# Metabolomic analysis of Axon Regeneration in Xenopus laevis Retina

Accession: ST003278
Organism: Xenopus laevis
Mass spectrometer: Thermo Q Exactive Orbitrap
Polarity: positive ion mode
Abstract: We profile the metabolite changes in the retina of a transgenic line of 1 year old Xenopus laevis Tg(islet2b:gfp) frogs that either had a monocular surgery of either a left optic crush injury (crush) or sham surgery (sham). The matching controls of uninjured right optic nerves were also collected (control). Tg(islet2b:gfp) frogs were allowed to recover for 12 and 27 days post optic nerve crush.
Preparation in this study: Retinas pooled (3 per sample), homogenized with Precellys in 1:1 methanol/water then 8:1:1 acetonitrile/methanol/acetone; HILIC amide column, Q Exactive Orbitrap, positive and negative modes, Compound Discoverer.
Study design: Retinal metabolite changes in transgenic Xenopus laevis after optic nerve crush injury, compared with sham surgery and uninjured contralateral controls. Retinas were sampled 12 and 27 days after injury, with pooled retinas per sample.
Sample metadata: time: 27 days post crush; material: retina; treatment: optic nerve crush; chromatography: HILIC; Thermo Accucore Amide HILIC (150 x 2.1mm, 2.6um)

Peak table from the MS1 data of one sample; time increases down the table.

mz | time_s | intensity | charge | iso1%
452.321 | 61 | 3.5e5 | - | -
679.438 | 61 | 3.5e5 | - | -
280.300 | 61 | 3.5e5 | - | -
614.483 | 61 | 3.5e5 | 1 | 41
302.284 | 61 | 3.4e5 | - | -
206.076 | 61 | 3.4e5 | - | -
143.118 | 61 | 3.3e5 | - | -
114.105 | 61 | 3.3e5 | - | -
665.423 | 61 | 3.3e5 | - | -
417.260 | 61 | 3.3e5 | - | -
348.326 | 61 | 3.3e5 | - | -
206.079 | 61 | 3.3e5 | - | -
114.128 | 61 | 3.3e5 | - | -
457.349 | 61 | 3.2e5 | - | -
193.181 | 61 | 3.2e5 | - | -
224.175 | 61 | 3.2e5 | - | -
117.102 | 61 | 3.2e5 | - | -
272.294 | 61 | 3.2e5 | - | -
352.305 | 61 | 3.1e5 | - | -
130.123 | 61 | 3.1e5 | - | -
600.467 | 61 | 3.1e5 | - | -
497.235 | 61 | 3.1e5 | - | -
355.281 | 61 | 3.1e5 | - | -
158.964 | 61 | 3.0e5 | - | -
200.201 | 61 | 3.0e5 | - | -
586.452 | 61 | 3.0e5 | - | -
195.123 | 61 | 2.8e5 | - | -
251.185 | 61 | 2.8e5 | - | -
605.423 | 61 | 2.8e5 | - | -
708.510 | 61 | 2.8e5 | - | -
501.375 | 61 | 2.8e5 | - | -
541.261 | 61 | 2.7e5 | - | -
713.443 | 61 | 2.7e5 | - | -
775.553 | 61 | 2.7e5 | - | -
481.261 | 61 | 2.7e5 | - | -
130.159 | 61 | 2.7e5 | - | -
658.509 | 61 | 2.7e5 | - | -
116.144 | 61 | 2.6e5 | - | -
155.154 | 61 | 2.6e5 | - | -
511.085 | 61 | 2.6e5 | - | -
172.133 | 61 | 2.6e5 | - | -
221.074 | 61 | 2.6e5 | - | -
593.365 | 61 | 2.6e5 | - | -
228.196 | 61 | 2.6e5 | - | -
326.378 | 61 | 2.6e5 | - | -
708.488 | 61 | 2.5e5 | 1 | 62
577.392 | 61 | 2.5e5 | - | -
651.407 | 61 | 2.5e5 | - | -
120.081 | 61 | 2.5e5 | - | -
699.407 | 61 | 2.4e5 | - | -
479.095 | 61 | 2.4e5 | - | -
220.079 | 61 | 2.4e5 | - | -
389.250 | 61 | 2.4e5 | - | -
507.329 | 61 | 2.4e5 | - | -
212.149 | 61 | 2.4e5 | - | -
165.138 | 61 | 2.4e5 | - | -
106.087 | 61 | 2.3e5 | - | -
591.406 | 61 | 2.3e5 | 1 | 7
328.320 | 61 | 2.3e5 | - | -
405.261 | 61 | 2.2e5 | - | -
572.436 | 61 | 2.2e5 | - | -
196.144 | 61 | 2.2e5 | - | -
425.287 | 61 | 2.2e5 | - | -
773.492 | 61 | 2.2e5 | - | -
197.165 | 61 | 2.1e5 | - | -
320.294 | 61 | 2.1e5 | - | -
155.118 | 61 | 2.1e5 | - | -
447.383 | 61 | 2.1e5 | - | -
374.341 | 61 | 2.1e5 | - | -
723.464 | 61 | 2.1e5 | - | -
221.186 | 61 | 2.0e5 | - | -
196.206 | 61 | 2.0e5 | - | -
182.190 | 61 | 2.0e5 | - | -
401.266 | 61 | 2.0e5 | - | -
375.162 | 61 | 2.0e5 | - | -
289.141 | 61 | 1.9e5 | - | -
444.308 | 61 | 1.9e5 | - | -
157.170 | 61 | 1.9e5 | - | -
305.168 | 61 | 1.8e5 | - | -
242.925 | 61 | 1.8e5 | - | -
551.355 | 61 | 1.8e5 | - | -
156.042 | 61 | 1.8e5 | - | -
231.127 | 61 | 1.8e5 | - | -
294.939 | 61 | 1.8e5 | - | -
500.299 | 61 | 1.8e5 | - | -
611.355 | 61 | 1.8e5 | - | -
341.266 | 61 | 1.7e5 | - | -
413.323 | 61 | 1.7e5 | - | -
408.368 | 61 | 1.7e5 | - | -
326.253 | 61 | 1.7e5 | - | -
545.401 | 61 | 1.7e5 | - | -
644.493 | 61 | 1.7e5 | 1 | 6
630.477 | 61 | 1.7e5 | 1 | 6
637.391 | 61 | 1.7e5 | - | -
172.079 | 61 | 1.7e5 | - | -
465.261 | 61 | 1.7e5 | - | -
752.514 | 61 | 1.6e5 | - | -
663.464 | 61 | 1.6e5 | - | -
616.462 | 61 | 1.6e5 | - | -
603.322 | 61 | 1.6e5 | - | -
